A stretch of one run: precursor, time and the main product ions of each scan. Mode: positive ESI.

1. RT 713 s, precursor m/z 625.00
201.047 7
207.033 6
267.000 10
279.094 8
281.052 10
283.263 7
355.070 10
471.365 4
494.566 5
517.335 4
554.371 29
554.872 17
555.373 6
559.132 100
560.132 49
561.130 36
562.130 12
563.129 4

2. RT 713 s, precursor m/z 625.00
201.047 6
207.032 5
267.000 10
279.094 6
281.051 10
283.263 5
355.071 11
371.101 4
494.566 9
517.334 4
554.370 22
554.872 12
555.373 5
559.131 100
560.132 48
561.130 36
562.130 12
563.129 4

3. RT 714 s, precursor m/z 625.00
201.047 5
207.032 5
267.000 10
279.094 6
281.051 9
283.263 5
355.070 11
371.101 4
494.566 12
495.569 4
554.371 20
554.872 11
555.374 4
559.131 100
560.132 49
561.130 35
562.130 12
563.128 4

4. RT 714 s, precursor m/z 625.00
201.047 5
207.033 6
267.000 10
279.094 6
281.051 10
283.263 4
355.070 10
371.102 4
494.566 15
495.570 5
517.336 4
554.370 17
554.873 10
559.131 100
560.132 49
561.130 35
562.129 13
563.128 4

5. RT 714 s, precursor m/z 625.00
201.047 6
207.033 6
266.999 10
279.095 6
281.052 9
355.070 10
371.102 4
494.566 17
495.569 5
517.335 4
523.361 7
554.370 17
554.872 10
559.131 100
560.132 49
561.130 35
562.130 13
563.130 4

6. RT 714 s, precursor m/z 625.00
201.047 6
207.033 5
267.000 9
279.094 6
281.052 10
355.070 9
494.566 16
495.570 6
517.335 5
523.361 11
554.371 19
554.873 11
555.374 4
559.132 100
560.132 50
561.131 35
562.130 13
563.129 4

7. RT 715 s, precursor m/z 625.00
100.076 5
201.047 8
207.033 5
266.999 9
279.094 9
281.051 10
355.070 10
494.566 19
495.570 6
517.334 6
523.360 18
524.364 5
554.371 22
554.872 13
559.131 100
560.132 48
561.130 35
562.131 13

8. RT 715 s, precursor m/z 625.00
100.076 6
201.047 12
266.999 9
279.094 12
281.052 10
292.116 8
355.071 10
494.567 19
517.336 9
523.361 27
524.365 8
554.371 26
554.873 15
559.132 100
560.132 48
561.131 35
562.130 13
594.445 7

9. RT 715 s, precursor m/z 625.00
100.076 8
201.047 17
267.000 10
279.094 18
281.052 9
292.116 13
355.070 10
494.566 22
517.335 15
523.360 35
524.365 9
554.370 34
554.872 19
559.131 100
560.132 46
561.131 36
562.130 11
594.446 15

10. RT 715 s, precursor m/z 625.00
100.076 17
124.087 12
201.047 28
279.094 28
292.115 24
443.334 14
494.566 27
517.335 23
517.835 12
523.360 46
524.363 13
554.370 60
554.873 34
555.373 14
559.131 100
560.132 48
561.129 36
594.445 38

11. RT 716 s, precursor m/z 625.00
100.076 32
124.087 23
201.047 56
279.094 53
292.116 43
443.334 24
457.351 23
494.566 36
517.335 44
523.362 49
553.363 22
554.371 90
554.872 52
559.132 100
560.132 43
561.129 31
594.445 88
595.448 29

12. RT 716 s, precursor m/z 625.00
100.076 31
124.087 22
133.087 21
201.047 54
279.094 57
292.116 44
310.310 29
443.334 23
487.360 22
494.566 29
517.335 37
523.360 24
553.361 23
554.371 82
554.872 42
559.132 41
594.444 100
595.447 32

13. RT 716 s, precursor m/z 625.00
95.086 21
97.101 22
100.076 28
121.101 20
135.118 24
201.047 44
275.274 21
279.094 43
292.116 34
293.286 18
310.311 36
443.335 19
494.566 17
517.335 30
554.370 53
554.871 32
594.445 100
595.450 34

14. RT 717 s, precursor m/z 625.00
95.086 29
97.101 30
100.076 35
121.101 28
135.117 32
201.047 48
275.273 30
279.094 50
292.117 30
293.285 26
310.311 56
443.335 22
517.335 27
554.370 51
554.871 28
594.445 100
595.449 32
603.444 34

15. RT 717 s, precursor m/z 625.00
83.086 32
95.086 42
97.102 42
100.076 42
121.101 35
135.117 44
149.132 30
201.047 57
275.274 42
279.094 68
292.117 33
293.284 36
310.311 76
554.370 60
554.872 30
594.444 100
595.449 33
603.443 66

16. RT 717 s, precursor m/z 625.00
83.086 29
95.086 36
97.101 33
100.076 39
109.101 28
121.102 34
135.117 40
149.133 28
201.047 49
275.274 38
279.094 54
293.284 35
310.311 68
554.370 44
559.417 43
594.444 67
603.444 100
604.447 32

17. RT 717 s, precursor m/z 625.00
95.086 24
97.102 23
100.076 25
121.101 22
135.117 25
201.047 37
275.274 23
279.094 35
310.311 45
427.339 22
471.366 21
515.392 28
523.361 24
554.369 25
559.418 48
594.445 34
603.444 100
604.448 31

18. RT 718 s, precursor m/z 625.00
95.086 16
100.076 20
133.087 15
135.117 16
201.047 27
279.094 33
310.311 27
383.313 21
427.339 28
471.366 30
515.392 39
523.360 26
554.370 19
559.418 66
560.421 20
594.446 16
603.444 100
604.448 33

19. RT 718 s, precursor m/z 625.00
100.076 16
133.087 16
201.047 28
279.094 29
310.310 16
383.313 32
427.339 41
443.335 11
471.365 45
472.370 12
515.391 59
516.395 15
523.360 28
554.370 14
559.418 82
560.421 24
603.444 100
604.447 29

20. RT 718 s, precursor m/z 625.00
100.076 16
133.087 14
201.047 26
279.094 27
383.313 35
427.340 61
428.343 14
443.335 11
471.366 73
472.369 19
515.391 83
516.395 24
523.361 29
554.370 14
559.418 100
560.422 28
603.444 94
604.448 31

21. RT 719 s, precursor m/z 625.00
100.076 14
133.086 13
201.047 24
279.094 25
383.313 41
427.340 78
428.343 16
443.335 10
471.366 95
472.369 23
483.345 14
515.392 100
516.395 27
523.360 31
559.418 95
560.422 28
603.444 72
604.447 21

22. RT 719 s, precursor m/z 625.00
100.076 10
133.086 11
201.046 18
279.094 19
383.313 32
427.339 78
428.343 19
471.366 100
472.369 25
483.345 18
515.392 96
516.395 25
523.360 27
559.418 76
560.421 23
603.444 45
604.448 13
605.408 9

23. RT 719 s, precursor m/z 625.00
100.076 10
124.087 8
133.087 8
201.047 20
279.094 20
383.313 25
427.340 75
428.343 18
471.366 100
472.369 24
483.345 18
515.392 86
516.395 22
523.361 23
559.418 56
560.422 17
603.445 25
605.409 9

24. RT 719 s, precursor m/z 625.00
100.076 10
133.087 8
201.046 17
279.094 17
383.314 21
427.339 73
428.343 17
443.333 8
471.366 100
472.369 25
483.345 18
515.392 75
516.396 21
523.360 18
559.418 44
560.421 12
603.443 16
605.406 10

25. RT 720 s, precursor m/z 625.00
100.076 13
124.087 9
201.047 20
279.094 20
383.313 16
427.339 74
428.343 15
443.333 9
471.365 100
472.369 25
483.345 19
515.392 67
516.396 18
523.361 17
559.418 30
603.444 10
605.405 12
605.908 8

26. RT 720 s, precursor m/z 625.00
100.076 18
124.087 11
201.047 39
279.094 41
284.295 15
383.312 15
427.339 75
428.343 18
443.334 13
471.366 100
472.369 24
483.345 18
515.391 65
516.396 16
523.359 13
559.418 27
605.406 21
605.908 11

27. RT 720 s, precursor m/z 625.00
100.076 23
124.088 22
201.047 44
279.094 49
284.295 65
367.190 19
383.312 15
427.339 73
428.343 16
443.335 19
471.365 100
472.370 24
483.346 18
515.393 61
516.395 15
559.418 25
605.404 35
605.908 22

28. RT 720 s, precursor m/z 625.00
98.962 8
100.076 15
124.087 11
201.047 31
279.094 32
284.295 100
285.299 21
367.191 14
427.339 32
443.335 12
457.350 9
471.366 42
472.369 9
487.358 10
515.392 24
559.421 10
605.407 24
605.907 12

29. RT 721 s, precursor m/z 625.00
98.962 4
100.076 7
124.088 5
201.047 14
279.094 16
284.295 100
285.298 20
301.077 4
367.191 8
427.339 9
443.334 5
457.350 4
471.366 13
487.362 4
515.391 7
583.389 4
605.405 12
605.905 7

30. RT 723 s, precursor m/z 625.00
100.076 5
124.087 3
201.046 9
279.094 9
284.295 100
285.298 19
367.189 10
443.332 4
457.349 3
483.344 3
487.361 2
583.391 14
583.893 9
584.393 3
588.363 2
605.405 11
605.906 7
606.405 2

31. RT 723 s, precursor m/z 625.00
100.076 10
124.087 6
201.046 18
279.094 23
284.295 100
285.298 18
301.075 6
367.189 21
443.333 6
457.349 5
487.361 5
573.355 5
583.390 28
583.893 17
584.393 6
605.404 21
605.906 14
606.407 5

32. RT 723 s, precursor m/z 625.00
100.076 21
124.088 16
201.046 34
279.093 35
284.295 100
285.298 18
301.075 10
367.189 47
443.333 13
457.349 10
573.356 15
573.687 11
583.391 72
583.893 44
584.394 16
605.405 48
605.906 26
606.406 11

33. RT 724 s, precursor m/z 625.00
100.076 22
124.087 18
201.047 50
279.094 50
284.295 47
301.075 13
367.189 60
443.333 15
487.359 13
558.680 16
559.014 15
573.354 18
573.688 13
583.391 100
583.893 62
584.393 21
605.404 54
605.906 30

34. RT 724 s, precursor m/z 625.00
100.076 21
124.087 15
201.046 37
279.093 39
284.295 19
367.189 55
443.333 15
487.358 11
558.678 16
559.014 15
573.353 14
573.687 14
583.391 100
583.892 65
584.394 24
605.404 45
605.906 25
606.407 11

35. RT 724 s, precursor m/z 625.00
100.076 20
124.087 15
201.046 31
279.094 36
367.189 49
383.312 10
443.333 13
487.360 11
544.004 11
544.338 12
558.680 18
559.014 16
573.354 10
583.391 100
583.893 65
584.394 24
605.406 38
605.906 23

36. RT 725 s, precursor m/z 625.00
100.076 16
124.087 13
201.047 30
279.094 32
367.189 46
443.333 13
457.348 10
487.361 9
544.002 14
544.339 14
558.679 13
559.014 13
573.353 8
583.392 100
583.894 67
584.395 24
605.405 34
605.905 18

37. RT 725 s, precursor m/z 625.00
100.076 15
124.086 10
201.047 29
279.094 30
367.189 38
443.332 11
457.350 9
529.328 10
540.462 10
544.006 15
544.339 13
558.678 12
559.013 8
583.392 100
583.893 61
584.394 23
605.404 24
605.906 15

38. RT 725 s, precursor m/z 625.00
100.076 13
124.087 10
133.087 8
201.047 24
279.093 26
367.189 36
443.334 10
529.327 12
529.661 11
540.462 17
544.005 13
544.338 13
583.390 100
583.893 62
584.395 24
605.405 22
605.905 12
613.385 9

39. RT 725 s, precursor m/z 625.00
100.076 12
124.087 9
201.047 23
279.093 24
367.190 34
440.316 11
529.327 14
529.663 10
540.462 25
544.004 12
544.338 12
583.391 100
583.893 63
584.394 22
591.375 9
605.406 20
605.907 11
613.385 9

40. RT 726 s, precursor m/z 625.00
100.076 10
201.047 20
279.094 21
298.310 8
367.189 30
440.316 11
514.652 9
529.327 14
529.662 10
540.462 31
541.465 10
583.391 100
583.893 61
584.394 24
591.374 11
605.405 16
605.906 9
613.381 9

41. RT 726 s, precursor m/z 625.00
100.076 9
133.087 9
201.046 18
279.094 20
298.311 11
367.189 27
514.652 10
514.987 10
529.328 13
529.663 10
540.461 35
541.465 11
583.391 100
583.893 64
584.394 23
591.373 11
605.404 12
613.381 9

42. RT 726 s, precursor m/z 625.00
100.076 9
124.087 7
133.087 9
201.047 19
279.094 19
298.312 14
367.189 27
514.652 10
514.987 10
529.328 10
540.462 34
541.465 11
583.391 100
583.893 62
584.394 23
591.373 12
605.405 13
613.383 8

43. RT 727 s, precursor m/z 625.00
100.076 9
133.086 10
201.047 17
279.094 18
298.311 14
367.189 27
443.334 8
499.978 8
514.653 10
514.985 8
540.462 27
541.465 8
569.359 8
583.392 100
583.893 63
584.395 21
591.375 12
605.407 10

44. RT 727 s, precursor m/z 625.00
100.076 9
133.086 9
201.047 17
279.093 17
298.311 11
367.189 25
443.335 7
499.977 8
500.314 8
514.653 9
514.989 8
540.462 19
569.358 7
583.391 100
583.893 62
584.394 21
591.373 9
605.405 8

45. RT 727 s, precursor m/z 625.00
100.076 9
124.087 7
133.086 10
201.046 17
279.094 18
298.311 8
367.189 25
443.333 6
499.978 10
500.311 8
540.463 12
547.346 7
569.359 8
583.391 100
583.893 64
584.394 24
591.372 9
605.407 7

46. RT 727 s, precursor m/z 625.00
100.076 8
117.091 6
124.087 7
133.086 11
177.113 7
201.047 19
279.094 20
367.189 25
443.334 6
485.303 7
499.978 9
500.312 7
547.346 7
583.391 100
583.893 63
584.394 21
584.896 7
591.375 9

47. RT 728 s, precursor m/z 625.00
89.060 6
100.076 8
117.092 6
124.087 6
133.087 13
177.113 7
201.047 18
279.094 16
367.190 24
443.336 7
485.303 7
499.977 7
547.347 7
569.359 6
583.391 100
583.893 60
584.395 22
591.374 7

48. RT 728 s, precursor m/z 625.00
89.060 7
100.076 10
117.091 6
124.087 6
133.086 13
177.113 7
201.047 15
279.094 16
367.189 25
443.334 7
448.210 5
485.304 7
547.346 6
583.391 100
583.893 65
584.394 25
584.894 7
591.374 7

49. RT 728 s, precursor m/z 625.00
89.060 9
95.086 6
100.076 9
117.092 7
124.087 6
133.086 16
177.112 8
188.103 6
201.047 16
279.094 18
319.300 8
367.189 24
443.335 7
485.303 6
583.391 100
583.893 65
584.395 23
591.374 7

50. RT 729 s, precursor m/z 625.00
81.070 6
89.060 9
95.086 9
100.076 9
109.101 6
117.092 6
124.087 7
133.087 16
177.112 8
201.047 17
279.094 17
319.300 13
367.190 24
443.334 7
522.597 11
583.391 100
583.893 62
584.395 22

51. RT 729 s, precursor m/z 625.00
89.060 10
95.086 12
100.076 10
109.101 9
124.086 8
133.087 19
177.113 11
201.047 20
279.093 20
319.299 18
367.188 23
443.334 8
522.597 35
523.600 12
583.391 100
583.893 65
584.394 22
584.895 7

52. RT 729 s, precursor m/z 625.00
89.060 10
95.086 11
100.076 10
109.101 9
117.091 8
133.087 21
177.112 10
201.046 20
279.094 22
319.300 19
367.190 22
443.334 8
522.597 69
523.600 25
583.391 100
583.893 62
584.394 23
606.395 10

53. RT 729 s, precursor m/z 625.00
89.060 11
95.086 11
100.076 9
109.101 8
133.087 22
177.112 10
201.046 14
279.094 16
319.300 16
367.189 19
499.361 7
522.597 100
523.601 38
583.391 87
583.893 51
584.394 22
606.394 18
606.897 11

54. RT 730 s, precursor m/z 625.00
89.060 9
100.076 7
133.087 16
177.112 9
201.047 14
279.094 14
319.300 10
367.189 15
499.359 6
522.597 100
523.601 38
583.391 65
583.893 40
584.392 19
584.891 7
606.394 29
606.895 17
607.397 8

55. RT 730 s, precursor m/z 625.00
89.060 9
100.076 7
133.087 17
177.112 9
201.047 11
279.093 12
367.189 13
522.597 100
523.600 36
524.605 7
543.385 7
583.391 61
583.893 38
584.391 20
584.888 9
606.394 52
606.895 33
607.397 13

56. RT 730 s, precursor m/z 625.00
89.060 10
133.087 18
144.077 7
177.113 10
201.047 12
279.093 11
367.190 13
522.598 100
523.601 37
543.387 9
583.391 61
583.893 38
584.388 30
584.886 13
606.394 97
606.897 63
607.398 23
614.381 9

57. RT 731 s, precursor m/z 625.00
89.060 7
133.086 12
177.112 7
201.047 9
279.094 9
367.189 8
522.597 58
523.600 21
543.386 6
583.391 38
583.893 23
584.385 31
584.884 16
606.394 100
606.896 62
607.397 24
607.899 7
614.380 9

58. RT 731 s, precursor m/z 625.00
89.060 5
133.087 9
177.112 5
201.047 6
279.094 6
522.597 35
523.601 13
583.391 27
583.893 17
584.383 37
584.884 21
585.385 7
606.394 100
606.896 65
607.397 24
607.899 6
614.380 9
614.883 5

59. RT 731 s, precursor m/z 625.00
133.086 8
201.047 5
279.094 5
522.597 23
523.601 9
562.369 8
562.870 5
583.391 20
583.893 13
584.382 46
584.883 27
585.384 10
606.394 100
606.896 65
607.398 24
607.899 6
614.380 9
614.882 6

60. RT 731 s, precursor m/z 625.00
133.086 7
279.094 5
522.597 18
523.600 6
562.369 14
562.870 8
583.391 18
583.892 11
584.382 63
584.883 38
585.385 14
592.368 5
606.394 100
606.896 65
607.398 23
607.899 6
614.380 9
614.883 6

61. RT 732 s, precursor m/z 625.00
133.086 7
522.598 14
523.600 5
562.369 26
562.870 15
563.371 6
583.391 18
583.894 11
584.382 88
584.883 53
585.384 18
592.368 6
606.394 100
606.896 64
607.398 23
607.898 6
614.381 9
614.884 5

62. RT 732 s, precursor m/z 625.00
133.086 7
279.094 5
522.597 11
540.354 7
562.368 41
562.870 24
563.372 9
583.391 16
583.893 10
584.382 100
584.883 59
585.384 20
585.886 5
592.368 7
606.394 77
606.896 49
607.398 17
614.381 7

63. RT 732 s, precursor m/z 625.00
133.087 7
522.597 9
540.355 13
540.857 7
562.368 60
562.870 35
563.371 12
583.392 14
583.893 8
584.382 100
584.883 61
585.385 22
585.886 6
592.369 8
606.394 52
606.896 34
607.397 12
614.381 5

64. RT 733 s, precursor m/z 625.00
133.086 8
522.597 9
540.355 26
540.857 15
541.358 5
562.368 86
562.870 52
563.371 18
583.391 14
583.893 8
584.382 100
584.883 61
585.385 21
585.887 6
592.368 7
606.394 35
606.897 23
607.398 8

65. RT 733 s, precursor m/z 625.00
133.086 7
518.343 7
522.597 7
540.355 43
540.857 24
541.357 8
562.368 100
562.870 60
563.371 21
570.353 6
583.391 14
583.894 8
584.382 79
584.883 48
585.385 17
592.369 6
606.395 19
606.896 12

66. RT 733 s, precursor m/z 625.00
133.086 8
279.094 6
518.342 13
518.844 7
522.597 6
540.355 62
540.857 35
541.358 11
562.368 100
562.870 60
563.371 22
570.354 6
583.392 13
583.894 7
584.382 53
584.883 32
585.385 12
606.394 9

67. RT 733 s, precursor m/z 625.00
133.086 8
201.047 6
279.094 6
518.342 27
518.844 15
522.597 6
540.355 91
540.856 52
541.358 17
562.368 100
562.870 58
563.371 21
570.355 6
583.391 13
583.893 8
584.383 37
584.884 21
585.384 8

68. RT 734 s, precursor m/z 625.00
133.086 8
201.047 6
242.248 8
279.094 7
496.328 6
518.342 42
518.844 23
519.346 8
540.355 100
540.857 57
541.358 18
562.369 75
562.871 45
563.371 15
583.391 11
583.893 6
584.383 19
584.884 11

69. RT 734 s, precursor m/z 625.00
133.086 8
201.047 6
242.248 9
279.094 7
324.327 6
496.329 12
496.831 7
518.342 60
518.844 33
519.346 12
540.355 100
540.857 56
541.358 18
562.368 49
562.870 28
563.371 10
583.392 10
584.383 10

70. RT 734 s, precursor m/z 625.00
133.086 9
201.046 8
242.248 11
279.094 8
324.326 7
496.329 24
496.831 13
518.342 91
518.844 49
519.345 15
540.355 100
540.856 57
541.358 18
562.368 34
562.870 18
563.371 8
583.391 11
613.339 7

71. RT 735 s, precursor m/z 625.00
89.060 6
133.087 9
201.047 9
242.248 9
279.094 9
324.327 6
496.329 40
496.831 21
518.342 100
518.844 57
519.345 17
540.355 73
540.857 42
541.358 15
562.368 17
562.870 10
583.391 11
613.341 8

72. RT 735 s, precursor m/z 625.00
89.060 6
133.086 9
201.046 10
279.094 10
474.316 10
496.329 56
496.831 30
497.333 9
518.342 100
518.844 56
519.345 17
540.355 46
540.857 26
541.357 9
562.367 8
569.315 7
583.391 9
613.341 9

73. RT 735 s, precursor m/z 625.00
89.060 7
133.087 11
201.047 11
279.094 13
474.316 20
474.819 11
496.329 86
496.831 45
497.332 13
518.342 100
518.844 54
519.346 17
540.355 31
540.857 19
541.358 6
569.315 8
583.392 10
613.341 10

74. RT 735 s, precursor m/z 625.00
89.060 6
100.076 7
133.086 12
201.046 12
279.093 13
474.316 37
474.818 18
496.329 100
496.831 52
497.332 16
518.342 75
518.844 39
519.344 12
540.354 16
540.855 9
569.314 9
583.392 10
613.340 11

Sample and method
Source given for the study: cover crops
Study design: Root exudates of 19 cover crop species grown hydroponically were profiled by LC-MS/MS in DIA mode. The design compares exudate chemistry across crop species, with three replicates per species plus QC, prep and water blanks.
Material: root exudate
Setting: hydroponic
Method: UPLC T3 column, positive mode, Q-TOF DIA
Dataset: CoverCrop RootExudates LCMS/MS DIA
Repository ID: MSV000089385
